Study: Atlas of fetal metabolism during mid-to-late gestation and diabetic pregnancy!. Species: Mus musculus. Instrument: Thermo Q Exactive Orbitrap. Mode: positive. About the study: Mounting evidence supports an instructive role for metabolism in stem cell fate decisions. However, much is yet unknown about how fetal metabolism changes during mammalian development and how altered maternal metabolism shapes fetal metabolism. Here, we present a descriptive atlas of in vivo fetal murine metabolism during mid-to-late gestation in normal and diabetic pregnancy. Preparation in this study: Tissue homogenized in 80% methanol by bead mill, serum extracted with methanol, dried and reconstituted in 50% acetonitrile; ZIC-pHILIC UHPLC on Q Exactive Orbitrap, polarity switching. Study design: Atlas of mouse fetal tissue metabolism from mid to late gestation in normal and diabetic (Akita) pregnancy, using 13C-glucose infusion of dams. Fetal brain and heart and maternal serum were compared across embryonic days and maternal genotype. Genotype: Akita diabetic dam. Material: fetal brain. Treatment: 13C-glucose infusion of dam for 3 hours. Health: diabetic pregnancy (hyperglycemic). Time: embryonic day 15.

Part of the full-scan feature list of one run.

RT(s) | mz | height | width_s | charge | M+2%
1422 | 202.9630 | 6.0e3 | 126 | - | -
1422 | 183.0171 | 3.5e3 | 14 | - | -
1426 | 242.2832 | 2.3e4 | 51 | 1 | -
1426 | 214.2521 | 1.7e4 | 58 | - | -
1426 | 200.9676 | 1.6e4 | 144 | - | -
1426 | 196.0123 | 1.4e4 | 133 | - | -
1426 | 210.0278 | 1.1e4 | 133 | - | -
1426 | 181.9966 | 1.0e4 | 111 | - | -
1426 | 198.0076 | 5.7e3 | 108 | - | -
1426 | 194.0047 | 4.9e3 | 98 | - | -
1426 | 371.0278 | 4.1e3 | 58 | - | -
1426 | 216.9786 | 4.0e3 | 76 | - | -
1426 | 392.9585 | 3.9e3 | 58 | - | -
1426 | 285.1794 | 3.3e3 | 32 | - | -
1426 | 500.8881 | 3.1e3 | 33 | - | -
1429 | 194.9968 | 3.0e4 | 133 | - | -
1429 | 209.0122 | 4.0e3 | 69 | - | -
1429 | 361.2107 | 3.7e3 | 72 | - | -
1433 | 179.1062 | 3.2e3 | 40 | - | -
1433 | 139.9876 | 3.1e3 | 36 | - | -
1437 | 171.1733 | 8.6e3 | 65 | - | -
1437 | 513.9431 | 3.9e3 | 61 | - | -
1437 | 181.0139 | 3.5e3 | 65 | - | -
1437 | 198.1484 | 3.1e3 | 32 | - | -
1440 | 193.0014 | 7.5e4 | 133 | - | -
1440 | 212.0239 | 5.2e3 | 119 | - | -
1444 | 214.9830 | 1.1e4 | 151 | - | -
1444 | 495.9326 | 4.5e3 | 61 | - | -
1444 | 150.0757 | 3.5e3 | 69 | - | -
1448 | 244.2624 | 4.7e3 | 32 | - | -
1451 | 247.2258 | 3.8e3 | 44 | - | -
1455 | 167.0812 | 3.0e3 | 50 | - | -
1462 | 333.1878 | 3.7e3 | 51 | - | -
1462 | 327.1690 | 3.6e3 | 18 | - | -
1462 | 201.1480 | 3.5e3 | 72 | - | -
1462 | 139.0750 | 3.1e3 | 36 | - | -
1466 | 155.0697 | 2.8e3 | 36 | - | -
1469 | 239.2362 | 4.9e3 | 83 | - | -
1473 | 170.0809 | 3.2e3 | 36 | - | -
1473 | 570.4554 | 3.0e3 | 33 | - | -
1476 | 179.1062 | 3.2e3 | 29 | - | -
1476 | 257.2212 | 3.1e3 | 25 | - | -
1480 | 230.1299 | 5.1e3 | 33 | - | -
1480 | 268.1532 | 4.4e3 | 126 | - | -
1484 | 212.0775 | 4.8e3 | 36 | - | -
1487 | 364.3404 | 3.6e3 | 62 | - | -
1487 | 199.0962 | 3.1e3 | 18 | - | -
1487 | 190.1157 | 3.1e3 | 29 | - | -
1491 | 468.3874 | 4.1e3 | 108 | - | -
1491 | 205.1430 | 3.9e3 | 68 | - | -
1495 | 258.2783 | 5.1e3 | 105 | - | -
1495 | 138.0546 | 3.4e3 | 65 | - | -
1495 | 180.1126 | 3.3e3 | 25 | - | -
1498 | 231.1581 | 4.2e3 | 83 | - | -
1498 | 361.2108 | 3.7e3 | 25 | - | -
1498 | 331.1721 | 3.6e3 | 137 | - | -
1498 | 287.2206 | 3.4e3 | 50 | - | -
1498 | 242.1381 | 3.4e3 | 33 | - | -
1502 | 241.2155 | 3.7e3 | 90 | - | -
1502 | 225.1838 | 3.4e3 | 72 | - | -
1505 | 171.1028 | 4.9e3 | 128 | - | -
1505 | 245.2100 | 4.8e3 | 193 | - | -
1505 | 139.0862 | 3.9e3 | 54 | - | -
1509 | 171.1056 | 6.2e3 | 21 | - | -
1509 | 196.1173 | 4.0e3 | 122 | - | -
1509 | 223.1682 | 3.8e3 | 82 | - | -
1509 | 232.1901 | 3.6e3 | 32 | - | -
1509 | 120.0807 | 3.5e3 | 50 | - | -
1509 | 148.0964 | 3.3e3 | 50 | - | -
1512 | 300.9272 | 4.2e3 | 130 | - | -
1512 | 241.1788 | 3.7e3 | 22 | - | -
1512 | 371.3144 | 3.4e3 | 21 | - | -
1516 | 159.1488 | 7.9e3 | 218 | - | -
1516 | 346.0304 | 4.0e3 | 25 | - | -
1516 | 170.1539 | 3.7e3 | 50 | - | -
1520 | 177.0853 | 4.4e3 | 267 | - | -
1520 | 224.0908 | 4.2e3 | 132 | - | -
1520 | 306.2989 | 4.1e3 | 108 | - | -
1523 | 230.2471 | 5.7e4 | 43 | 1 | -
1523 | 212.1253 | 1.3e4 | 29 | - | -
1523 | 209.1529 | 4.5e3 | 162 | - | -
1523 | 254.1490 | 4.3e3 | 94 | - | -
1523 | 344.0331 | 3.8e3 | 43 | - | -
1523 | 149.0595 | 3.6e3 | 61 | - | -
1527 | 171.1731 | 1.3e4 | 78 | - | -
1527 | 343.2043 | 4.1e3 | 188 | - | -
1527 | 180.1127 | 4.1e3 | 61 | - | -
1527 | 208.1076 | 3.1e3 | 47 | - | -
1530 | 409.2429 | 8.1e3 | 204 | - | -
1530 | 218.1097 | 4.0e3 | 179 | - | -
1530 | 240.1350 | 3.9e3 | 87 | - | -
1530 | 215.1382 | 3.8e3 | 108 | - | -
1534 | 243.1945 | 4.3e3 | 214 | - | -
1534 | 240.1222 | 3.2e3 | 25 | - | -
1538 | 304.2986 | 1.3e4 | 46 | - | -
1538 | 239.1281 | 5.3e3 | 243 | - | -
1538 | 324.1428 | 4.6e3 | 158 | - | -
1538 | 385.1453 | 3.7e3 | 90 | - | -
1538 | 126.0742 | 3.7e3 | 36 | - | -
1538 | 155.0810 | 3.6e3 | 25 | - | -
1541 | 171.1200 | 7.0e3 | 32 | - | -
1541 | 229.1260 | 4.6e3 | 186 | - | -
1541 | 280.1532 | 4.2e3 | 151 | - | -
1541 | 319.1651 | 4.2e3 | 130 | - | -
1541 | 231.1582 | 3.9e3 | 124 | - | -
1541 | 89.0713 | 3.9e3 | 86 | - | -
1541 | 201.1479 | 3.6e3 | 43 | - | -
1541 | 364.3402 | 3.6e3 | 22 | - | -
1541 | 267.1707 | 3.5e3 | 43 | - | -
1541 | 347.1949 | 3.5e3 | 22 | - | -
1545 | 212.0746 | 7.4e3 | 107 | - | -
1545 | 285.1796 | 3.6e3 | 53 | - | -
1552 | 212.0155 | 2.3e4 | 21 | - | -
1552 | 370.1846 | 4.8e3 | 225 | - | -
1552 | 241.2155 | 4.0e3 | 46 | - | -
1556 | 212.1257 | 2.6e4 | 25 | - | -
1556 | 202.2160 | 2.1e4 | 43 | - | -
1556 | 171.1708 | 1.2e4 | 104 | - | -
1556 | 247.2259 | 4.4e3 | 93 | - | -
1556 | 192.1379 | 3.6e3 | 61 | - | -
1559 | 171.1200 | 7.4e3 | 28 | - | -
1559 | 155.0698 | 4.0e3 | 61 | - | -
1559 | 167.0812 | 3.9e3 | 82 | - | -
1563 | 179.1062 | 3.6e3 | 61 | - | -
1566 | 212.0118 | 3.9e4 | 25 | - | -
1566 | 341.2169 | 4.4e3 | 128 | - | -
1566 | 242.1383 | 3.5e3 | 60 | - | -
1570 | 228.2678 | 8.7e3 | 78 | - | -
1570 | 490.9785 | 5.4e3 | 35 | - | -
1570 | 230.1299 | 3.9e3 | 18 | - | -
1570 | 215.1016 | 3.7e3 | 60 | - | -
1573 | 104.0594 | 4.3e3 | 25 | - | -
1573 | 103.0868 | 3.6e3 | 35 | - | -
1577 | 171.0548 | 6.7e3 | 18 | - | -
1577 | 188.0913 | 4.8e3 | 140 | - | -
1577 | 141.0654 | 3.8e3 | 14 | - | -
1577 | 287.2206 | 3.8e3 | 57 | - | -
1577 | 157.1332 | 3.6e3 | 67 | - | -
1577 | 226.1589 | 3.4e3 | 42 | - | -
1580 | 212.1291 | 3.6e4 | 35 | - | -
1580 | 171.1373 | 2.0e4 | 157 | - | -
1580 | 104.0824 | 4.9e3 | 42 | - | -
1580 | 224.1277 | 4.2e3 | 46 | - | -
1580 | 299.1590 | 4.1e3 | 49 | - | -
1580 | 268.1028 | 3.9e3 | 199 | - | -
1584 | 171.1200 | 7.3e3 | 53 | - | -
1584 | 138.0910 | 3.8e3 | 143 | - | -
1584 | 175.1072 | 3.6e3 | 31 | - | -
1587 | 212.0151 | 2.7e4 | 21 | - | -
1587 | 116.1070 | 4.7e3 | 63 | - | -
1591 | 217.0814 | 4.3e3 | 67 | - | -
1591 | 410.1828 | 4.3e3 | 146 | - | -
1591 | 134.0806 | 4.1e3 | 146 | - | -
1594 | 212.1242 | 1.3e4 | 14 | - | -
1594 | 200.2367 | 7.6e3 | 120 | - | -
1594 | 213.1950 | 4.8e3 | 49 | - | -
1594 | 241.1438 | 4.2e3 | 242 | - | -
1594 | 170.0809 | 3.9e3 | 128 | - | -
1594 | 139.0862 | 3.5e3 | 42 | - | -
1598 | 240.1351 | 4.1e3 | 53 | - | -
1601 | 214.2161 | 6.5e3 | 53 | - | -
1601 | 212.0679 | 4.4e3 | 45 | - | -
1601 | 239.0397 | 4.2e3 | 56 | - | -
1601 | 452.3929 | 4.0e3 | 178 | - | -
1605 | 158.1900 | 3.0e4 | 74 | - | -
1605 | 174.1848 | 4.5e3 | 28 | - | -
1605 | 194.1286 | 4.1e3 | 142 | - | -
1608 | 186.2212 | 3.5e4 | 170 | 1 | -
1608 | 212.1789 | 3.5e4 | 25 | - | -
1608 | 209.1527 | 4.4e3 | 25 | - | -
1608 | 180.1126 | 3.7e3 | 42 | - | -
1608 | 268.1896 | 3.5e3 | 28 | - | -
1612 | 212.0616 | 3.9e4 | 56 | - | -
1612 | 262.9425 | 3.7e3 | 28 | - | -
1615 | 212.1749 | 4.6e4 | 17 | - | -
1615 | 118.0724 | 4.4e3 | 42 | - | -
1615 | 167.0813 | 3.7e3 | 53 | - | -
1619 | 212.1368 | 1.5e4 | 17 | - | -
1619 | 460.0332 | 4.3e3 | 56 | - | -
1619 | 462.1442 | 4.1e3 | 25 | - | -
1619 | 192.1379 | 3.8e3 | 60 | - | -
1626 | 526.4294 | 4.9e3 | 211 | - | -
1626 | 229.1260 | 4.3e3 | 49 | - | -
1626 | 123.1167 | 3.9e3 | 31 | - | -
1629 | 171.1026 | 4.4e3 | 46 | - | -
1629 | 382.0394 | 3.8e3 | 46 | - | -
1636 | 212.1788 | 3.1e4 | 10 | - | -
1640 | 223.1682 | 4.6e3 | 74 | - | -
1640 | 167.1467 | 4.4e3 | 14 | - | -
1640 | 196.1173 | 4.0e3 | 123 | - | -
1643 | 212.0715 | 8.8e3 | 46 | - | -
1643 | 166.0494 | 3.9e3 | 21 | - | -
1643 | 324.1429 | 3.8e3 | 18 | - | -
1643 | 170.0808 | 3.6e3 | 28 | - | -
1643 | 205.1179 | 3.5e3 | 18 | - | -
1654 | 260.1483 | 3.9e3 | 24 | - | -
1654 | 512.4135 | 3.4e3 | 28 | - | -
1661 | 294.1322 | 3.8e3 | 227 | - | -
1661 | 116.1070 | 3.6e3 | 49 | - | -
